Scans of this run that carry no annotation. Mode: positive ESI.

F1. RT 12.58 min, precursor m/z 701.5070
+++ over 30%: [701.5071]
++ 10 to 30%: [123.1181 163.0731 236.1526 517.3481 589.3871 590.3836 698.4901 698.5998 699.5123 699.5967]
+ up to 10%: [223.0699 244.1733 265.1694 288.1155 425.3164 431.2436 432.2601 459.3170 460.3214 477.2446 488.2970 629.2173 657.5849 697.6502 698.9857 699.3475 699.4621]

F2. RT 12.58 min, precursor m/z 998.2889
+++ over 30%: [299.0600 355.0688 356.0701 371.1009 445.1182 998.2892]
++ 10 to 30%: [221.0840 225.0467 239.0965 267.0001 281.0505 285.0099 341.0223 343.0185 357.0710 359.0289 360.0321 361.0220 372.1018 373.0959 374.0901 415.0367 429.0882 503.1038 519.1368 964.2474 996.6549]
+ up to 10%: [432.0846]

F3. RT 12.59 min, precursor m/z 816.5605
+++ over 30%: [305.1012 323.1134 759.5081 760.5099 813.5616 814.5485 816.5594]
++ 10 to 30%: [231.1003 239.0946 241.0869 253.2781 259.0946 261.1122 277.1093 279.1888 281.0505 287.0901 293.1719 306.1019 316.1522 324.1153 357.0684 379.1730 435.2341 644.4143 700.4764 706.5258 756.5460]

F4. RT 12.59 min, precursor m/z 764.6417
+++ over 30%: [500.3940 764.6343]
++ 10 to 30%: [236.1494 482.3837 501.3991 502.3982 760.5358 760.5887 761.5219 762.5879 762.6298]
+ up to 10%: [124.1101 163.1620 371.2075 448.3450 483.3884 512.3965 674.5389 761.1918 761.3994 762.4930 762.5419]

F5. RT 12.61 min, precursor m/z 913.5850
+++ over 30%: [913.5837]
++ 10 to 30%: [351.1041 639.2783 659.3630]
+ up to 10%: [118.1266 165.0961 168.1201 279.2457 287.0879 308.1603 333.0957 372.1757 405.2370 463.0967 469.3275 503.2353 579.2654 581.2774 607.2416 608.2509 640.2723 657.3271 660.3773 854.5594 855.6057 858.6006 900.5709 910.6021]

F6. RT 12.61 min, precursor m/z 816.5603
+++ over 30%: [305.1042 759.4949 816.5618]
++ 10 to 30%: [241.0827 259.0984 277.1028 293.1693 323.1124 355.0673 362.1577 379.1739 565.3699 644.4156 756.5290 760.5099 761.5189 813.5779 814.5521]
+ up to 10%: [213.0944 262.1378 281.1065 283.1165 361.1714 588.3572 699.4791 700.4615 704.4271 813.6494]

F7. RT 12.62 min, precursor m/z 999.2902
+++ over 30%: [299.0629 341.0152 355.0691 356.0723 357.0679 359.0322 371.1021 372.1028 429.0847 445.1229 999.2804]
++ 10 to 30%: [207.0322 221.0844 223.0658 225.0421 226.0564 281.0500 285.0070 300.0614 360.0256 373.1011 426.1859 430.0954 444.2065 446.1220 447.1208 504.1125 519.1292]

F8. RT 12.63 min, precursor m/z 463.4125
+++ over 30%: [463.4124]
+ up to 10%: [109.1024 121.1056 149.0155 223.0660 227.0606 280.2617 281.0468 335.1260]

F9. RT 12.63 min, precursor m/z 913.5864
+++ over 30%: [913.5862]
+ up to 10%: [118.1246 163.0608 285.2453 311.2610 333.0938 340.7573 351.1017 503.2524 521.2487 550.4918 552.2855 565.2411 581.2789 591.2512 607.2505 631.3383 635.2849 639.2930 659.3613 660.3623 723.5057 799.5620 805.5799 854.5942 855.5996 857.6118 911.6569]

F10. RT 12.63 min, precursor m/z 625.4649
+++ over 30%: [625.4653]
+ up to 10%: [109.1013 175.1444 177.0605 195.0130 239.0571 241.0851 311.2970 320.2898 340.3582 341.3573 350.3095 363.1765 425.2842 440.6834 443.3804 537.4392 597.3171 606.5566 607.5271 621.8050 622.0240 622.4266 622.5164 623.4101 623.4694 623.5009 623.5472]

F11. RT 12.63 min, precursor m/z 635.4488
+++ over 30%: [633.4346 635.4486]
++ 10 to 30%: [521.3035 523.3221]
+ up to 10%: [183.0730 185.1367 239.1464 324.3688 386.2950 411.1906 450.2638 467.2588 522.3126 524.3275 569.4420 632.4711 632.5782 633.1252 633.3247]

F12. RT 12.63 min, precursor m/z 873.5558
+++ over 30%: [535.2330 593.2734 595.2559 871.5693 873.5572]
++ 10 to 30%: [533.2477 534.2552 536.2379 592.2720 594.2714 596.2565 617.4214]
+ up to 10%: [171.0651 229.1531 311.2855 364.4496 420.2839 459.2259 463.4134 522.2274 537.2387 563.4044 577.2911 579.2186 853.5551 870.6403 871.3763 871.8210]

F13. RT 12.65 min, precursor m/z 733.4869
+++ over 30%: [733.4894]
++ 10 to 30%: [235.0973 236.1473 279.0877 561.3404 621.3625 673.4658]
+ up to 10%: [144.1010 189.0897 207.1061 217.0875 233.0831 280.0888 297.0994 449.2136 472.3576 474.3866 500.3934 502.4097 505.2892 509.2421 562.3448 618.4083 622.3650 674.4669 730.5255 730.6129 731.5282]

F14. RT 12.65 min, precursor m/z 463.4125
+++ over 30%: [463.4132]
+ up to 10%: [57.9456 149.0252 150.0322 299.0559 460.3827 460.4268 461.3521 461.3972]

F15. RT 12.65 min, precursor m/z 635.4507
+++ over 30%: [633.4304 635.4507]
++ 10 to 30%: [409.1881 523.3271]
+ up to 10%: [161.0710 237.1112 322.2824 324.3633 336.1258 373.2157 393.3517 465.2479 521.3034 522.3213 522.3658 524.3296 525.3323 534.4840 579.4060 632.4397 632.5515]

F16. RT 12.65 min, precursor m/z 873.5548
+++ over 30%: [535.2369 593.2777 594.2520 595.2573 596.2620 871.5765 873.5546]
++ 10 to 30%: [533.2571 534.2540 536.2389 592.2715 871.6848]
+ up to 10%: [109.1019 134.0992 161.1151 215.1607 240.2462 276.7163 335.1056 450.1657 537.2568 577.5238 597.2593 619.1135 762.5452 870.5587 871.2753 871.7634]

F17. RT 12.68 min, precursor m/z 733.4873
+++ over 30%: [733.4888]
++ 10 to 30%: [279.0877 297.0977 561.3411 673.4643]
+ up to 10%: [189.0915 191.0684 207.1017 217.0859 235.0983 237.0706 251.0918 261.0757 281.0933 298.0980 449.2127 474.3728 500.3954 505.2820 506.2794 562.3476 617.4019 618.4153 621.3640 674.4720 675.4689 730.5259 731.5280]

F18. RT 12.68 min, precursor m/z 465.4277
+++ over 30%: [463.4133 465.4286]
+ up to 10%: [177.0870 194.1129 440.4257 447.4213 449.4325 462.3272 463.1839 463.2361]

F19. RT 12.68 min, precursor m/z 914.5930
+++ over 30%: [914.5933]
++ 10 to 30%: [400.1743 465.4262 553.3928 607.2507 639.2921 657.3445 745.4827 854.5684 912.6517]
+ up to 10%: [305.1058 333.1014 351.1066 360.1749 372.1702 418.1797 469.3255 470.3401 492.2647 608.2648 609.2666 796.5729 856.5994 857.5970 910.6522 911.5876 911.6317 912.5347]

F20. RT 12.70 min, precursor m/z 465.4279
+++ over 30%: [465.4270]
++ 10 to 30%: [133.1035]
+ up to 10%: [200.2070 316.3767 364.3557 462.3878 463.2163 463.4146]

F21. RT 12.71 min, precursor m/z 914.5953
+++ over 30%: [914.5940]
++ 10 to 30%: [305.1021 351.1042 378.1918 418.1862 553.3935 579.2587 607.2540 639.2735 857.6146 911.6429]
+ up to 10%: [269.0836 311.1154 314.1696 332.1797 372.1823 382.1628 383.2722 521.2482 548.2859 569.8884 580.2768 591.2520 608.2485 854.5714 855.5707 911.5968 912.6489]

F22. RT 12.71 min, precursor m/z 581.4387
+++ over 30%: [581.4354]
++ 10 to 30%: [165.0946]
+ up to 10%: [105.0744 121.1152 139.1117 146.1141 155.1068 165.1343 171.1142 199.0942 203.1452 204.1178 217.7818 259.1568 260.1611 309.2224 323.2423 373.2530 416.3113 468.3712 492.3521 508.3766 533.4062 550.4083 578.4329 578.5129 578.5567 579.4996]

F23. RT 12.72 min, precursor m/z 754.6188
+++ over 30%: [252.1438 516.3893 709.3827 710.3832 711.3806 712.3822 752.6359 754.6160]
++ 10 to 30%: [236.1518 470.3882 472.3613 488.3887 490.3749 498.3686 500.3904 517.3917 695.3474 713.3845]
+ up to 10%: [161.1006 217.0868 227.1561 232.2308 236.1740 375.2036 483.3864 491.3847 655.2995 750.4996]

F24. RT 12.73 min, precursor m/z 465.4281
+++ over 30%: [465.4268]
++ 10 to 30%: [463.4088]
+ up to 10%: [176.1617 337.1578 361.1400 405.4054 462.3813 463.2109 463.3195]

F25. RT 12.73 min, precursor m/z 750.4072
+++ over 30%: [709.3787 710.3823 711.3806]
++ 10 to 30%: [712.3847]
+ up to 10%: [118.0856 236.1462 252.1435 311.2630 407.3349 467.3050 482.3880 488.3939 490.3753 495.2908 500.3904 501.3949 516.3917 653.3234 693.3446 694.3525 695.3562 713.3892 746.5948 747.4971 747.6028 747.6664 748.5241 748.6003]

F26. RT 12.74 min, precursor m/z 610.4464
+++ over 30%: [149.0959 610.4497]
++ 10 to 30%: [147.1132 150.1015 607.4528 608.5199 608.5655]
+ up to 10%: [150.0222 150.0538 178.0493 189.1304 249.2620 256.1295 297.2166 310.1243 332.1416 341.2179 515.4907 591.4573 592.5261 597.4383 608.4466]

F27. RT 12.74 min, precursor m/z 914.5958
+++ over 30%: [579.2607 911.6437 914.6016]
++ 10 to 30%: [271.1029 293.1733 305.0936 321.1327 351.1147 354.1698 358.1612 360.1804 363.1507 372.1798 378.1917 400.1787 418.1873 447.3337 565.2397 580.2609 592.2715 593.2861 607.2520 640.2889 744.4706 799.5714 854.5822 856.5936 857.5994]

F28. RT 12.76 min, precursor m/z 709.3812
+++ over 30%: [236.1489 474.3769]
++ 10 to 30%: [117.0870 144.1041 261.0717 454.3573 455.3568 458.3872 465.2917 472.3596 475.3793 652.4896 705.5159 705.6044 706.5242 706.6120 707.1675 707.4196 707.5024]
+ up to 10%: [195.0949 200.1395 294.2442 305.1928 353.1681 456.3693 595.4263 697.8325 707.0674]

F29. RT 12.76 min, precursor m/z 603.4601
+++ over 30%: [601.4459 603.4600]
++ 10 to 30%: [600.5408]
+ up to 10%: [122.0670 146.1156 191.1455 201.0578 247.8304 291.2026 313.2795 321.2260 347.2377 380.2555 426.3227 564.2479 600.4338 600.4710 600.9241 601.3408 601.5352]

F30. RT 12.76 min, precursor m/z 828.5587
+++ over 30%: [828.5601]
++ 10 to 30%: [334.1664 374.1606 656.4155 768.5283 770.5485 825.5523]
+ up to 10%: [215.1483 221.0830 282.1453 288.1571 295.1187 316.1576 328.1508 332.1505 338.2283 375.1656 392.1714 393.1692 521.3026 535.2689 574.3528 636.4323 657.4319 718.4453 769.5424 826.5548 826.5965]

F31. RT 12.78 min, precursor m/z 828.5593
+++ over 30%: [828.5557]
++ 10 to 30%: [146.1169 277.1052 295.1197 312.2614 334.1645 374.1650 656.4076 768.5441 770.5383 825.5577 826.5487]
+ up to 10%: [249.1217 282.1456 288.1594 302.1689 306.1684 310.1446 328.1503 346.1682 352.1740 356.1423 392.1656 393.1755 658.4323 719.4542 769.5315 771.5518]

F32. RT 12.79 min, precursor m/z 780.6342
+++ over 30%: [516.3878 780.6318]
++ 10 to 30%: [252.1433 498.3768 499.3839 517.3936 518.3965 777.5664]
+ up to 10%: [118.0836 139.1046 203.1638 216.1234 234.1363 253.1495 265.1825 313.2719 454.3952 501.3520 501.3920 514.4078 514.9118 610.4433 633.4182 695.4604 716.6523 776.5237 778.5578 778.6399]

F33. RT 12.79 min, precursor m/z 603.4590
+++ over 30%: [601.4445 603.4587]
++ 10 to 30%: [291.1913 600.4857 601.5018 601.5078]
+ up to 10%: [150.0952 164.0700 187.1489 229.1553 269.1288 292.1894 454.4415 500.3933 601.3464]

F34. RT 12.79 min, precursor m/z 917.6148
+++ over 30%: [915.6025 917.6177]
++ 10 to 30%: [321.1323 351.1082 503.2424 580.2645 591.2585 592.2672 607.2483 856.5871 857.6068 913.6298 914.5948 915.1762]
+ up to 10%: [303.1222 311.1120 333.0952 340.1543 378.1902 407.1772 521.2416 553.2885 579.2604 581.2505 735.8631 749.5170 914.6864 915.5170]

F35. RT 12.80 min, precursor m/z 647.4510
+++ over 30%: [647.4493]
++ 10 to 30%: [535.3248]
+ up to 10%: [147.0468 147.1178 149.0562 189.1635 193.0509 211.0630 229.0704 286.1417 291.1148 292.1180 301.1959 304.1548 322.1668 347.1763 349.1190 405.1871 423.1975 424.1995 441.2972 479.2639 536.3284 537.3333 587.4301 591.3880 592.3899 645.4845]

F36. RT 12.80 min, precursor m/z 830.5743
+++ over 30%: [828.5582 830.5732]
++ 10 to 30%: [277.1101 295.1145 332.1509 334.1634 374.1591 768.5341 770.5502]
+ up to 10%: [118.1189 242.1559 249.1153 259.0932 288.1603 296.1236 306.1698 316.1553 546.2990 599.4138 607.3707 656.4053 658.4225 661.3876 716.4400 769.5506 771.5593 826.5522 827.6169]

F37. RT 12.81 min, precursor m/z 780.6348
+++ over 30%: [252.1443 516.3901 780.6318]
++ 10 to 30%: [118.0881 498.3707 517.3885]
+ up to 10%: [162.1169 253.1479 281.0458 313.2686 314.2758 355.0789 372.0980 436.3819 446.1239 454.4068 469.3522 482.3017 499.3747 504.3918 518.3989 532.4248 690.5319 776.5302 777.5659 778.5416 778.6113 778.6688]

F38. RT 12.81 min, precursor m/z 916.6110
+++ over 30%: [916.6060]
++ 10 to 30%: [309.0994 321.1301 351.1063 360.1851 379.1985 520.2322 552.2678 579.2615 579.3600 580.2626 591.2619 592.2607 636.2784 639.2816 641.2800 749.5122 856.5927 857.6088 858.6066 912.5944 912.6477 913.6548 914.5999]
+ up to 10%: [255.2268 342.1738 363.1415 860.5907]

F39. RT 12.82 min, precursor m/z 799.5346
+++ over 30%: [799.5310]
++ 10 to 30%: [497.3032 543.2893 755.3555]
+ up to 10%: [118.0853 122.0971 145.1055 149.1023 184.2205 233.1747 239.2404 382.9276 498.3183 515.3807 544.2969 582.9031 631.5685 647.4479 648.4456 711.5915 756.3464 795.5601 797.5582 797.6075]

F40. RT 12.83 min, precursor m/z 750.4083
+++ over 30%: [709.3802 710.3826 711.3797]
++ 10 to 30%: [712.3809]
+ up to 10%: [495.2918 653.3196 693.3445 694.3519 695.3445 713.3840 750.4058]

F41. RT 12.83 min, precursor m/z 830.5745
+++ over 30%: [828.5544 830.5711]
++ 10 to 30%: [334.1632]
+ up to 10%: [233.1527 249.1183 270.1498 277.1111 289.1611 295.1159 306.1732 316.1554 332.1486 350.1565 352.1776 374.1617 575.3534 598.4074 656.4056 657.4171 710.5472 711.5290 718.4394 719.4565 768.5322 769.5393 770.5576 771.5635 772.5584]

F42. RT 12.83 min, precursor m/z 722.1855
+++ over 30%: [722.1846]
++ 10 to 30%: [237.0790 238.0796 357.0698 373.1015]
+ up to 10%: [149.0442 225.0556 236.1495 239.0759 281.0482 282.0491 301.0563 355.0677 371.1008 372.0981 374.0941 429.0878 430.0879 431.0909 433.0899 447.1110 449.1263 474.3827 488.3911 670.1686 718.5591 720.5084 720.5761]

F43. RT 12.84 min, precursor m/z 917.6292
+++ over 30%: [917.6404]
++ 10 to 30%: [351.1082 579.2554 592.2709 885.5551 914.6001 914.6896 915.6194]
+ up to 10%: [287.0856 296.1641 305.1041 360.1873 378.1853 547.2284 553.2824 580.2596 591.2624 606.2435 607.2540 633.2742 638.3323 640.2752 750.5333 854.5850 856.5768 857.6155 913.6630 915.5065]

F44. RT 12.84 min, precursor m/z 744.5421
+++ over 30%: [709.3797 744.5376]
++ 10 to 30%: [251.0917 742.5245]
+ up to 10%: [147.0743 205.0866 223.1000 233.0775 252.0933 269.0993 308.1497 311.2518 312.2580 488.3085 495.2881 520.2801 523.2424 547.4664 548.4684 575.3503 630.3957 631.4073 632.4148 687.4769 688.5027 689.4793 693.3465 710.3922]

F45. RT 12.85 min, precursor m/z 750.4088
+++ over 30%: [709.3818 710.3843 711.3809]
++ 10 to 30%: [712.3824]
+ up to 10%: [205.0865 251.0917 269.1008 693.3472 694.3541 695.3476 696.3504 713.3843 747.5047 748.5066]

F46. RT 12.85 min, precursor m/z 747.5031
+++ over 30%: [709.3812 710.3834]
++ 10 to 30%: [711.3796 747.5008]
+ up to 10%: [205.0864 251.0908 269.1027 575.3566 653.3229 687.4775 693.3475 694.3480 695.3500 712.3775 744.5363 745.5421]

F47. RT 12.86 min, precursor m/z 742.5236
+++ over 30%: [205.0842 251.0911 742.5197]
++ 10 to 30%: [233.0802 269.0991 463.2330 575.3548 630.3979 632.4091 635.3712 687.4839 738.6237 739.6238 740.6296]
+ up to 10%: [223.0976 224.1017 236.1479 251.1263 290.1373 308.1505 309.2415 311.2580 403.2166 474.3720 502.4164 518.2750 520.2831 631.3963]

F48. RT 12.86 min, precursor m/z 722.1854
+++ over 30%: [144.1003 205.0852 226.0411 251.0906 266.9994 269.1055 294.1266 308.1479 352.2834 359.0266 371.1039 373.1001 380.3119 381.2192 382.2253 404.2019 439.3974 460.3501 472.3628 474.3786 488.3938 719.4901 719.6590 720.4945 720.5674 720.6085 720.6242 722.1857]

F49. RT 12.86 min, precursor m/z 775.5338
+++ over 30%: [775.5312]
++ 10 to 30%: [252.1419 495.2929 516.3842 521.3022 773.5904]
+ up to 10%: [133.1010 146.1188 205.1104 206.1262 311.2593 418.2913 428.2379 496.2916 498.3820 515.4149 522.3013 551.2781 612.4172 663.4004 664.4020 666.4722 726.5374 772.5854 773.3877 773.4512 773.5253 773.6613]

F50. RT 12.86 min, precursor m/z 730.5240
+++ over 30%: [726.6133 727.6289 728.6089 730.5210]
++ 10 to 30%: [294.1348 295.1301 311.2608 365.2036 391.2820 474.3775 475.3918 477.3194 728.0099]
+ up to 10%: [67.0703 153.0823 191.0721 194.1270 236.1506 237.0224 251.0935 321.2021 418.2965 473.3812 492.8547 558.3828 655.1309 728.5009 728.6970]

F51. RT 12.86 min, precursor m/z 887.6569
+++ over 30%: [887.6539]
++ 10 to 30%: [146.1176 591.2595 592.2583 609.2696 610.2690 775.5303 885.5819]
+ up to 10%: [90.9009 133.0850 175.1308 273.1899 432.2642 509.2052 519.2623 523.3764 533.2252 547.2728 549.2591 568.2600 593.2733 607.2953 608.2616 776.5310 883.3187 884.3140 885.5182 885.6772]

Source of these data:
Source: Cyanobacteria
Mass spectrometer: maXis
Preparation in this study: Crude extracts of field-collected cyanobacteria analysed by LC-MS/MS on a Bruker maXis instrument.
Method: maXis LC-MS/MS
Material: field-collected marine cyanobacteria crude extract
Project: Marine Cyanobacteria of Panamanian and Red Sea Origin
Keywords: cyanobacteria
Accession: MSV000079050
